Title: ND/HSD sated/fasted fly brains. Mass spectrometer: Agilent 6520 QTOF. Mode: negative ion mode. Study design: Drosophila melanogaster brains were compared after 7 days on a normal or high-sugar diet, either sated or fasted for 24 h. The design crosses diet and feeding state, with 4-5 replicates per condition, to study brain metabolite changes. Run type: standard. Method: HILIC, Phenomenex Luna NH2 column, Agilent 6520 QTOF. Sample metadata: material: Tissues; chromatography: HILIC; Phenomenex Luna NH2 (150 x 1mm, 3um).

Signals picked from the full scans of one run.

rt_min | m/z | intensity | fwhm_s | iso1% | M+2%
22.27 | 323.932 | 3.0e3 | 6 | 16 | -
22.27 | 245.957 | 2.9e3 | 8 | - | -
22.27 | 227.945 | 2.1e3 | 6 | - | -
22.27 | 401.907 | 1.9e3 | 11 | - | -
22.27 | 338.896 | 1.3e3 | 105 | - | -
22.27 | 479.888 | 1.3e3 | 8 | - | -
22.27 | 78.960 | 1.2e3 | 6 | - | -
22.28 | 401.911 | 2.0e3 | 11 | - | -
22.48 | 311.905 | 1.3e3 | 7 | - | -
22.53 | 176.046 | 1.3e3 | 54 | - | -
22.60 | 132.937 | 2.0e3 | 53 | - | -
22.62 | 210.923 | 2.7e3 | 53 | - | -
22.73 | 288.908 | 2.3e3 | 9 | 15 | -
22.83 | 426.022 | 4.1e3 | 12 | 16 | -
22.85 | 197.039 | 1.8e3 | 37 | - | -
22.87 | 210.920 | 3.2e3 | 7 | - | -
22.87 | 186.972 | 1.4e3 | 16 | - | -
23.03 | 214.914 | 1.5e3 | 51 | - | -
23.05 | 175.044 | 7.5e3 | 137 | - | -
23.05 | 353.858 | 1.3e3 | 49 | - | -
23.07 | 210.922 | 3.4e3 | 21 | - | -
23.08 | 154.948 | 3.5e4 | 72 | - | -
23.08 | 207.070 | 3.9e3 | 109 | - | -
23.08 | 155.947 | 3.7e3 | 60 | - | -
23.08 | 233.925 | 3.3e3 | 87 | - | -
23.08 | 293.892 | 3.2e3 | 100 | - | -
23.08 | 294.889 | 2.9e3 | 117 | - | -
23.08 | 194.937 | 1.3e3 | 13 | - | -
23.10 | 286.912 | 5.6e3 | 223 | - | -
23.10 | 258.922 | 3.6e3 | 94 | - | -
23.10 | 194.906 | 1.7e3 | 72 | - | -
23.10 | 186.975 | 1.4e3 | 16 | - | -
23.12 | 288.910 | 2.6e3 | 61 | - | -
23.20 | 338.989 | 2.6e3 | 12 | - | -
23.23 | 345.009 | 2.6e3 | 14 | - | -
23.25 | 311.902 | 1.6e3 | 59 | - | -
23.35 | 156.946 | 3.3e3 | 12 | - | -
23.35 | 192.905 | 2.0e3 | 20 | - | -
23.37 | 173.958 | 6.3e3 | 79 | - | -
23.37 | 234.921 | 3.4e3 | 100 | - | -
23.37 | 337.899 | 2.3e3 | 110 | - | -
23.40 | 233.926 | 3.5e3 | 35 | - | -
23.40 | 210.924 | 2.5e3 | 5 | - | -
23.40 | 196.906 | 1.3e3 | 23 | - | -
23.42 | 312.897 | 2.4e3 | 66 | - | -
23.42 | 476.845 | 1.9e3 | 8 | - | -
23.42 | 372.864 | 1.7e3 | 77 | - | -
23.42 | 552.811 | 1.5e3 | 35 | 29 | -
23.42 | 194.936 | 1.2e3 | 13 | - | -
23.43 | 338.897 | 1.8e3 | 88 | - | -
23.48 | 166.022 | 1.7e3 | 8 | - | -
23.67 | 174.958 | 3.1e3 | 10 | - | -
23.70 | 372.868 | 1.3e3 | 11 | - | -
23.83 | 957.970 | 1.6e3 | 126 | - | -
24.02 | 442.017 | 2.4e3 | 17 | - | -
24.02 | 550.768 | 1.3e3 | 120 | 39 | -
24.03 | 155.947 | 3.4e3 | 64 | - | -
24.03 | 398.864 | 1.9e3 | 122 | - | -
24.03 | 311.903 | 1.5e3 | 22 | - | -
24.03 | 194.907 | 1.4e3 | 10 | - | -
24.05 | 338.896 | 1.9e3 | 27 | - | -
24.05 | 132.937 | 1.7e3 | 27 | - | -
24.07 | 232.925 | 2.1e4 | 129 | - | -
24.07 | 208.934 | 4.0e3 | 18 | - | -
24.07 | 258.922 | 3.4e3 | 22 | - | -
24.07 | 210.921 | 3.2e3 | 51 | - | -
24.07 | 214.913 | 1.7e3 | 10 | - | -
24.08 | 456.832 | 2.1e3 | 93 | - | -
24.10 | 173.957 | 5.3e3 | 10 | - | -
24.10 | 233.923 | 3.2e3 | 6 | - | -
24.10 | 288.910 | 2.4e3 | 69 | - | -
24.30 | 207.070 | 3.6e3 | 102 | - | -
24.32 | 121.030 | 2.1e4 | 74 | - | -
24.33 | 132.937 | 1.7e3 | 33 | - | -
24.33 | 214.916 | 1.4e3 | 11 | - | -
24.33 | 186.974 | 1.3e3 | 32 | - | -
24.35 | 137.939 | 1.2e3 | 9 | - | -
24.42 | 166.024 | 2.1e3 | 33 | - | -
24.42 | 214.914 | 1.5e3 | 31 | - | -
24.45 | 258.922 | 3.5e3 | 42 | - | -
24.45 | 233.925 | 3.4e3 | 94 | - | -
24.45 | 191.020 | 1.4e3 | 29 | - | -
24.45 | 194.906 | 1.3e3 | 16 | - | -
24.47 | 175.044 | 7.0e3 | 36 | - | -
24.47 | 371.871 | 1.4e3 | 14 | - | -
24.48 | 354.856 | 1.4e3 | 77 | - | -
24.50 | 397.865 | 2.6e3 | 129 | - | -
24.57 | 234.921 | 3.7e3 | 69 | - | -
24.88 | 191.018 | 1.2e3 | 4 | - | -
24.93 | 371.871 | 1.7e3 | 11 | - | -
25.10 | 234.921 | 3.5e3 | 52 | - | -
25.10 | 191.018 | 1.3e3 | 11 | - | -
25.12 | 210.921 | 3.3e3 | 39 | - | -
25.12 | 258.922 | 3.2e3 | 42 | - | -
25.12 | 214.914 | 1.5e3 | 21 | - | -
25.12 | 413.825 | 1.2e3 | 48 | - | -
25.13 | 275.018 | 1.3e3 | 23 | - | -
25.17 | 414.871 | 2.3e3 | 158 | - | -
25.18 | 196.905 | 1.3e3 | 19 | - | -
25.20 | 155.948 | 3.8e3 | 51 | - | -
25.23 | 311.902 | 1.8e3 | 74 | - | -
25.23 | 330.901 | 1.3e3 | 31 | - | -
25.28 | 176.046 | 1.2e3 | 33 | - | -
25.30 | 475.842 | 2.5e3 | 163 | - | -
25.32 | 196.903 | 1.3e3 | 15 | - | -
25.33 | 414.873 | 2.2e3 | 53 | - | -
25.33 | 132.938 | 2.0e3 | 40 | - | -
25.35 | 270.882 | 2.3e3 | 96 | - | -
25.37 | 194.905 | 1.2e3 | 21 | - | -
25.63 | 258.921 | 2.8e3 | 15 | - | -
26.00 | 270.882 | 2.3e3 | 28 | - | -
26.00 | 194.938 | 1.3e3 | 11 | - | -
26.02 | 77.042 | 1.6e3 | 14 | - | -
26.03 | 550.769 | 1.7e3 | 64 | - | -
26.08 | 1000.924 | 1.4e3 | 31 | - | -
26.08 | 957.968 | 1.3e3 | 65 | 30 | -
26.08 | 552.808 | 1.3e3 | 10 | - | -
26.10 | 691.975 | 1.2e3 | 22 | - | -
26.12 | 337.899 | 3.0e3 | 145 | - | -
26.33 | 186.974 | 1.7e3 | 39 | - | -
26.33 | 191.020 | 1.4e3 | 28 | - | -
26.35 | 474.842 | 7.0e3 | 286 | - | -
26.35 | 119.036 | 6.4e3 | 7 | - | -
26.35 | 505.988 | 5.4e3 | 14 | 15 | -
26.35 | 294.889 | 3.8e3 | 60 | - | -
26.35 | 414.872 | 2.5e3 | 56 | 38 | 25
26.35 | 456.832 | 2.5e3 | 150 | - | -
26.35 | 473.845 | 1.9e3 | 48 | - | -
26.35 | 552.814 | 1.7e3 | 38 | 44 | 33
26.37 | 155.948 | 5.1e3 | 8 | - | -
26.37 | 534.809 | 4.1e3 | 258 | 54 | 33
26.37 | 312.898 | 3.0e3 | 183 | 18 | 19
26.37 | 397.865 | 2.8e3 | 41 | - | -
26.37 | 426.022 | 2.2e3 | 14 | - | -
26.37 | 398.864 | 2.0e3 | 136 | - | -
26.37 | 192.904 | 1.9e3 | 48 | - | -
26.37 | 137.936 | 1.2e3 | 14 | - | -
26.38 | 174.955 | 6.6e3 | 21 | - | -
26.38 | 412.825 | 4.2e3 | 63 | 34 | -
26.38 | 210.921 | 3.6e3 | 37 | - | -
26.38 | 430.835 | 3.4e3 | 234 | - | -
26.38 | 338.897 | 3.0e3 | 8 | - | -
26.38 | 353.857 | 1.7e3 | 14 | - | -
26.38 | 594.775 | 1.6e3 | 62 | - | -
26.38 | 191.021 | 1.5e3 | 5 | - | -
26.38 | 194.907 | 1.5e3 | 9 | - | -
26.40 | 475.843 | 2.9e3 | 36 | - | -
26.40 | 476.840 | 2.5e3 | 180 | - | -
26.40 | 354.855 | 1.6e3 | 49 | - | -
26.40 | 330.900 | 1.4e3 | 14 | - | -
26.93 | 272.882 | 1.5e3 | 17 | - | -
26.93 | 354.859 | 1.4e3 | 28 | - | -
27.00 | 490.802 | 2.7e3 | 134 | 36 | 34
27.00 | 371.869 | 2.3e3 | 23 | - | -
27.00 | 192.904 | 1.6e3 | 28 | - | -
27.00 | 431.833 | 1.3e3 | 15 | - | -
27.02 | 154.948 | 5.4e4 | 20 | - | -
27.02 | 121.031 | 3.3e4 | 18 | 8 | -
27.02 | 165.020 | 3.2e4 | 19 | 10 | -
27.02 | 336.899 | 1.3e4 | 22 | 26 | -
27.02 | 173.958 | 9.1e3 | 20 | - | -
27.02 | 396.866 | 8.3e3 | 281 | - | -
27.02 | 155.948 | 5.8e3 | 21 | - | -
27.02 | 119.036 | 5.3e3 | 14 | - | -
27.02 | 156.946 | 4.6e3 | 20 | - | -
27.02 | 210.926 | 4.4e3 | 26 | - | -
27.02 | 288.910 | 3.9e3 | 26 | - | -
27.02 | 274.882 | 3.5e3 | 23 | - | -
27.02 | 395.870 | 2.5e3 | 20 | - | -
27.02 | 77.042 | 2.4e3 | 20 | - | -
27.02 | 214.915 | 2.1e3 | 31 | - | -
27.02 | 186.975 | 2.0e3 | 18 | - | -
27.02 | 372.866 | 1.9e3 | 16 | - | -
27.02 | 354.857 | 1.6e3 | 22 | 21 | 27
27.02 | 137.937 | 1.6e3 | 19 | - | -
27.02 | 432.833 | 1.5e3 | 20 | - | -
27.02 | 176.046 | 1.4e3 | 35 | - | -
27.02 | 552.814 | 1.4e3 | 46 | 45 | -
27.03 | 172.959 | 8.3e4 | 20 | - | -
27.03 | 232.926 | 3.4e4 | 27 | - | -
27.03 | 292.893 | 2.3e4 | 27 | - | -
27.03 | 136.938 | 1.3e4 | 18 | - | -
27.03 | 310.903 | 1.1e4 | 26 | - | -
27.03 | 174.956 | 8.2e3 | 20 | - | -
27.03 | 208.936 | 6.8e3 | 24 | 15 | -
27.03 | 352.859 | 6.6e3 | 29 | - | -
27.03 | 293.892 | 6.1e3 | 19 | - | -
27.03 | 233.926 | 5.0e3 | 30 | - | -
27.03 | 234.923 | 4.6e3 | 21 | - | -
27.03 | 335.903 | 3.7e3 | 22 | - | -
27.03 | 312.900 | 2.8e3 | 25 | 16 | -
27.03 | 414.871 | 2.3e3 | 13 | 35 | 33
27.03 | 132.937 | 2.0e3 | 23 | - | -
27.03 | 398.865 | 1.8e3 | 27 | 30 | -
27.03 | 285.048 | 1.5e3 | 18 | - | -
27.03 | 138.936 | 1.4e3 | 18 | - | -
27.05 | 370.869 | 7.9e3 | 44 | - | -
27.05 | 258.922 | 4.0e3 | 25 | 20 | -
27.05 | 372.869 | 2.7e3 | 13 | - | -
27.05 | 353.858 | 1.8e3 | 23 | - | -
27.05 | 196.905 | 1.7e3 | 28 | - | -
27.05 | 257.926 | 1.2e3 | 27 | - | -
27.05 | 413.828 | 1.2e3 | 37 | - | -
27.07 | 294.891 | 4.2e3 | 28 | - | -
27.08 | 270.883 | 2.3e3 | 41 | - | -
27.10 | 311.903 | 2.5e3 | 28 | - | -
27.12 | 364.889 | 2.5e3 | 24 | - | -
27.17 | 225.012 | 7.4e3 | 11 | 20 | -
27.38 | 165.020 | 1.3e4 | 55 | - | -
27.38 | 274.881 | 2.3e3 | 108 | - | -
27.38 | 192.907 | 1.3e3 | 11 | - | -
27.40 | 288.909 | 3.2e3 | 8 | - | -
27.45 | 281.249 | 2.2e3 | 17 | 23 | -
27.45 | 287.912 | 1.2e3 | 11 | - | -
27.55 | 325.185 | 1.3e3 | 8 | - | -
27.55 | 293.177 | 1.2e3 | 9 | - | -
27.57 | 255.234 | 5.9e3 | 20 | 14 | -
27.60 | 372.864 | 1.2e3 | 11 | 31 | -
27.67 | 283.264 | 3.3e3 | 13 | 18 | -
27.68 | 248.973 | 5.7e3 | 18 | - | -
27.68 | 352.858 | 4.1e3 | 149 | - | -
27.68 | 523.705 | 1.6e3 | 40 | - | -
27.68 | 372.867 | 1.6e3 | 57 | - | -
27.70 | 414.872 | 1.8e3 | 8 | 34 | -
27.72 | 235.182 | 1.3e3 | 45 | - | -
27.73 | 366.887 | 1.8e3 | 116 | - | -
27.77 | 233.923 | 3.4e3 | 8 | - | -
27.80 | 414.865 | 1.4e3 | 13 | - | -
27.83 | 398.863 | 1.5e3 | 66 | - | -
27.85 | 288.909 | 4.8e3 | 157 | 17 | -
27.85 | 294.889 | 2.8e3 | 48 | - | -
27.85 | 156.946 | 2.3e3 | 57 | - | -
27.85 | 312.901 | 1.7e3 | 84 | - | -
27.87 | 283.264 | 1.7e3 | 18 | - | -
27.88 | 233.925 | 4.0e3 | 110 | - | -
27.88 | 364.890 | 3.5e3 | 87 | - | -
27.88 | 208.071 | 1.5e3 | 20 | - | -
27.88 | 395.869 | 1.4e3 | 140 | - | -
27.88 | 442.867 | 1.4e3 | 24 | - | -
27.88 | 285.049 | 1.3e3 | 78 | - | -
27.90 | 286.912 | 9.1e3 | 206 | - | -
27.90 | 287.912 | 1.9e3 | 62 | - | -
27.92 | 585.328 | 2.6e3 | 95 | - | -
27.93 | 338.896 | 1.7e3 | 61 | - | -
27.95 | 196.904 | 1.3e3 | 79 | - | -
28.00 | 194.905 | 1.3e3 | 32 | - | -
28.05 | 414.870 | 1.3e3 | 13 | - | -
28.08 | 270.881 | 1.6e3 | 16 | - | -
28.17 | 225.015 | 1.2e3 | 8 | - | -
28.25 | 210.927 | 4.2e3 | 227 | - | -
28.25 | 414.871 | 1.6e3 | 25 | - | -
28.25 | 285.101 | 1.3e3 | 21 | - | -
28.42 | 194.910 | 1.3e3 | 11 | - | -
28.57 | 208.072 | 1.4e3 | 8 | - | -
28.58 | 215.014 | 2.3e3 | 49 | - | -
28.58 | 270.885 | 1.6e3 | 11 | - | -
28.60 | 285.101 | 1.4e3 | 47 | - | -
28.78 | 414.875 | 1.3e3 | 16 | - | -
28.92 | 215.013 | 1.9e3 | 32 | - | -
28.98 | 247.044 | 1.3e3 | 17 | - | -
29.03 | 247.040 | 1.3e3 | 9 | - | -
29.03 | 323.020 | 1.2e3 | 35 | - | -
29.05 | 194.906 | 1.4e3 | 41 | - | -
29.13 | 335.902 | 1.6e3 | 73 | - | -
29.13 | 171.137 | 1.2e3 | 12 | - | -
29.15 | 283.267 | 1.4e3 | 11 | - | -
29.15 | 247.043 | 1.3e3 | 5 | - | -
29.17 | 398.863 | 1.3e3 | 112 | - | -
29.30 | 270.881 | 1.5e3 | 21 | - | -
29.38 | 208.069 | 1.3e3 | 14 | - | -
29.50 | 255.234 | 2.5e3 | 86 | 19 | -
29.57 | 208.072 | 1.4e3 | 9 | - | -
29.63 | 233.924 | 3.2e3 | 52 | - | -
29.63 | 534.808 | 2.1e3 | 92 | 43 | 34
29.63 | 150.936 | 1.2e3 | 22 | - | -
29.65 | 208.935 | 7.8e3 | 229 | 10 | -
29.65 | 248.972 | 3.0e3 | 58 | - | -
29.65 | 293.891 | 2.2e3 | 43 | - | -
29.65 | 285.099 | 2.1e3 | 71 | - | -
29.65 | 270.883 | 1.9e3 | 84 | - | -
29.65 | 312.903 | 1.5e3 | 23 | - | -
29.65 | 247.043 | 1.5e3 | 46 | - | -
29.65 | 371.868 | 1.2e3 | 44 | - | -
29.67 | 132.936 | 1.7e3 | 93 | - | -
29.67 | 366.887 | 1.3e3 | 41 | - | -
29.80 | 215.013 | 1.3e3 | 18 | - | -
29.83 | 194.905 | 1.3e3 | 40 | - | -
29.90 | 414.870 | 1.3e3 | 82 | - | -
29.90 | 435.084 | 1.2e3 | 59 | - | -
30.00 | 208.071 | 1.9e3 | 56 | - | -
30.03 | 337.897 | 1.6e3 | 63 | - | -
30.05 | 287.911 | 1.3e3 | 28 | - | -
30.13 | 294.889 | 1.3e3 | 76 | - | -
30.23 | 691.975 | 1.4e3 | 141 | - | -
30.25 | 208.069 | 1.6e3 | 12 | - | -
30.45 | 435.083 | 1.3e3 | 35 | - | -
30.47 | 476.840 | 1.3e3 | 100 | - | -
30.55 | 270.886 | 1.5e3 | 8 | - | -
30.68 | 475.845 | 1.3e3 | 5 | - | -
30.83 | 192.901 | 1.3e3 | 19 | - | -
30.87 | 983.997 | 1.3e3 | 73 | - | -
30.88 | 233.922 | 1.6e3 | 11 | - | -
30.95 | 253.021 | 1.4e3 | 15 | - | -
30.95 | 249.023 | 1.2e3 | 65 | - | -
30.98 | 337.899 | 1.3e3 | 66 | - | -
31.02 | 270.881 | 1.8e3 | 34 | - | -
31.07 | 435.086 | 1.3e3 | 25 | - | -
31.20 | 247.043 | 1.5e3 | 17 | - | -
31.22 | 234.922 | 1.6e3 | 27 | - | -
31.28 | 192.903 | 1.2e3 | 106 | - | -
31.32 | 270.883 | 1.3e3 | 7 | - | -
31.45 | 270.881 | 1.3e3 | 23 | - | -
31.50 | 234.924 | 1.5e3 | 24 | - | -
31.55 | 430.836 | 1.4e3 | 32 | - | -
31.60 | 258.921 | 1.4e3 | 28 | - | -
31.63 | 247.044 | 1.9e3 | 19 | - | -
31.85 | 208.069 | 1.5e3 | 11 | - | -
31.88 | 247.044 | 1.4e3 | 13 | - | -
31.88 | 983.996 | 1.4e3 | 68 | - | -
32.03 | 210.926 | 2.0e3 | 7 | - | -
32.05 | 233.923 | 1.7e3 | 8 | - | -
32.08 | 370.871 | 1.5e3 | 11 | - | -
32.22 | 247.041 | 1.6e3 | 37 | - | -
32.23 | 412.825 | 1.2e3 | 54 | - | -
32.23 | 274.882 | 1.2e3 | 19 | - | -
32.25 | 174.956 | 2.2e3 | 39 | - | -
32.27 | 247.044 | 1.6e3 | 25 | - | -
32.27 | 258.921 | 1.5e3 | 165 | - | -
32.30 | 194.905 | 1.4e3 | 20 | - | -
32.45 | 270.881 | 1.3e3 | 30 | - | -
32.52 | 249.027 | 1.3e3 | 19 | - | -
32.65 | 177.041 | 1.3e3 | 67 | - | -
32.78 | 247.042 | 1.7e3 | 26 | - | -
32.78 | 270.881 | 1.4e3 | 15 | - | -
32.86 | 435.084 | 1.3e3 | 19 | - | -
33.21 | 270.880 | 1.4e3 | 21 | - | -
33.23 | 249.021 | 1.2e3 | 8 | - | -
33.26 | 210.927 | 3.0e3 | 164 | - | -
33.33 | 174.956 | 2.0e3 | 67 | - | -
33.53 | 193.054 | 1.5e3 | 69 | - | -
33.55 | 285.047 | 1.5e3 | 229 | - | -
33.56 | 249.021 | 1.5e3 | 9 | - | -
33.65 | 156.945 | 1.3e3 | 81 | - | -
33.86 | 983.996 | 1.4e3 | 95 | - | -
33.90 | 285.097 | 1.6e3 | 7 | - | -
34.30 | 171.138 | 1.3e3 | 93 | - | -
34.51 | 210.924 | 2.5e3 | 8 | - | -
34.51 | 249.024 | 1.3e3 | 10 | - | -
34.55 | 253.020 | 1.2e3 | 26 | - | -
34.56 | 193.054 | 1.6e3 | 51 | - | -
34.60 | 435.086 | 1.4e3 | 9 | - | -
34.60 | 270.884 | 1.2e3 | 10 | - | -
34.65 | 352.857 | 1.5e3 | 48 | - | -
34.70 | 370.868 | 1.6e3 | 98 | - | -
34.73 | 192.903 | 1.2e3 | 66 | - | -
34.76 | 285.100 | 2.2e3 | 310 | - | -
34.85 | 258.922 | 1.5e3 | 29 | - | -
34.86 | 174.955 | 2.2e3 | 46 | - | -
34.86 | 285.046 | 1.3e3 | 33 | - | -
34.90 | 177.041 | 1.3e3 | 43 | - | -
34.91 | 210.927 | 3.5e3 | 30 | - | -
35.05 | 208.073 | 1.5e3 | 8 | - | -
35.06 | 249.024 | 1.2e3 | 20 | - | -
35.38 | 247.044 | 1.7e3 | 11 | - | -
35.40 | 270.881 | 1.5e3 | 99 | - | -
35.50 | 255.233 | 3.1e3 | 306 | - | -
35.50 | 258.919 | 1.6e3 | 6 | - | -
35.50 | 270.879 | 1.5e3 | 9 | - | -
35.50 | 285.047 | 1.4e3 | 11 | - | -
35.50 | 186.973 | 1.3e3 | 7 | - | -
35.50 | 59.015 | 1.2e3 | 19 | - | -
35.50 | 156.946 | 1.2e3 | 52 | - | -
35.70 | 177.041 | 1.3e3 | 35 | - | -
35.76 | 396.867 | 1.6e3 | 15 | - | -
35.91 | 270.883 | 1.2e3 | 31 | - | -
36.15 | 249.027 | 1.6e3 | 24 | - | -
36.41 | 283.266 | 1.5e3 | 10 | - | -
36.83 | 258.922 | 1.4e3 | 31 | - | -
36.88 | 249.028 | 1.3e3 | 14 | - | -
